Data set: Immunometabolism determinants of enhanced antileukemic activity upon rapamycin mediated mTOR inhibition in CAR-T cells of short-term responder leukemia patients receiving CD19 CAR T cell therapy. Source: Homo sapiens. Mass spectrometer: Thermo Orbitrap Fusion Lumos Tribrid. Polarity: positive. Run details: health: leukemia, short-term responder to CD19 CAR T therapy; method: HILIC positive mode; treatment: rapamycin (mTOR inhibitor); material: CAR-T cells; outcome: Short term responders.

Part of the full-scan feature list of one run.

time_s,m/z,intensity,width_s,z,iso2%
307,115.1229,2.6e5,70,-,-
307,304.3001,1.1e5,24,-,-
308,839.6337,4.8e5,14,-,-
308,104.1344,1.6e5,78,-,-
308,198.1852,1.3e5,5,-,-
308,214.1438,1.2e5,93,-,-
309,824.6143,2.2e5,17,1,-
309,799.6388,1.6e5,3,-,-
309,90.0682,1.1e5,15,-,-
309,610.1844,1.1e5,19,-,-
309,90.0665,1.7e5,13,-,-
309,113.0597,1.5e5,11,-,-
309,89.8426,1.2e5,15,-,-
310,102.1315,6.5e5,23,-,-
310,97.0396,2.2e5,77,-,-
310,842.6618,2.1e5,17,1,-
310,820.5830,1.7e5,11,-,-
310,109.0648,1.6e5,22,-,-
311,81.0447,8.0e5,17,-,-
311,100.0757,7.4e5,27,-,-
311,102.1344,1.8e5,11,-,-
311,146.9833,1.6e5,7,-,-
311,97.0760,6.1e5,16,-,-
311,770.6033,5.0e5,31,-,-
311,181.0335,1.3e5,5,-,-
311,445.1202,1.1e5,3,-,-
312,103.1339,2.0e5,9,-,-
312,432.2385,1.3e5,6,-,-
312,284.3313,1.3e5,29,-,-
313,798.6339,2.8e5,17,-,-
313,356.0702,1.3e5,58,-,-
313,116.0705,1.2e5,23,-,-
313,164.0068,1.2e5,27,-,-
313,796.5838,5.4e5,14,-,-
314,121.9661,9.4e5,2,-,-
314,781.5931,3.2e5,23,-,-
314,611.5397,2.7e5,12,-,-
314,337.1429,1.3e5,15,-,-
314,141.0910,1.3e5,6,-,-
314,826.6306,1.2e5,13,-,-
314,242.2842,1.2e5,7,-,-
314,274.1650,1.2e5,16,-,-
315,744.5901,8.1e5,26,-,-
315,774.5429,8.0e5,14,1,-
315,203.2199,1.5e5,54,-,-
315,86.9534,1.3e5,3,-,-
315,209.1172,1.3e5,3,-,-
315,110.0211,1.4e5,2,-,-
316,362.3266,5.1e5,15,-,-
316,230.0039,1.7e5,6,-,-
317,139.1229,9.3e5,9,-,-
317,129.0658,5.8e5,34,-,-
317,103.1247,2.5e5,99,-,-
317,742.5745,2.1e5,12,-,-
318,99.0552,8.5e5,5,-,-
318,780.5888,6.6e5,25,-,-
318,745.5937,5.4e5,14,-,-
318,717.5609,1.2e5,5,-,-
318,778.5735,1.4e6,20,1,-
318,751.5462,1.3e6,27,-,-
318,121.9661,1.2e6,6,-,-
318,144.9754,2.3e5,4,-,-
318,762.5440,1.7e5,12,1,-
318,392.2924,1.6e5,11,-,-
318,123.0916,1.3e5,15,-,-
319,139.1229,6.7e5,2,-,-
319,828.6459,1.1e5,10,-,-
320,169.0860,1.2e5,6,-,-
320,110.0212,1.2e5,20,-,-
321,97.0760,6.0e5,6,-,-
321,113.0597,1.3e5,6,-,-
321,816.6439,6.8e5,17,1,-
321,738.5430,4.4e5,15,-,-
321,798.5990,3.4e5,16,-,-
321,773.6247,2.7e5,16,-,-
321,388.2543,1.7e5,9,-,-
321,530.2879,1.5e5,10,-,-
321,86.9520,1.4e5,18,-,-
321,87.0440,1.2e5,17,-,-
321,137.0709,1.2e5,17,-,-
322,139.1229,9.0e5,30,-,-
322,115.0632,2.2e5,17,-,-
322,267.2069,2.0e5,33,-,-
322,217.0146,1.8e5,12,-,-
322,200.1281,1.2e5,8,-,-
322,125.0598,1.1e5,7,-,-
322,749.5306,1.0e6,14,-,-
322,111.0552,6.8e5,23,-,-
322,780.5525,4.5e5,15,1,-
322,134.0964,1.5e5,10,-,-
322,157.1335,1.3e5,37,-,-
322,209.1172,1.2e5,3,-,-
322,299.0619,1.2e5,5,-,-
322,205.1700,1.2e5,9,-,-
322,196.1331,1.1e5,3,-,-
323,764.5587,1.9e5,28,-,-
324,99.0552,8.9e5,5,-,-
324,739.5462,2.9e5,10,-,-
324,103.1338,1.4e5,5,-,-
324,212.1283,1.3e5,3,-,-
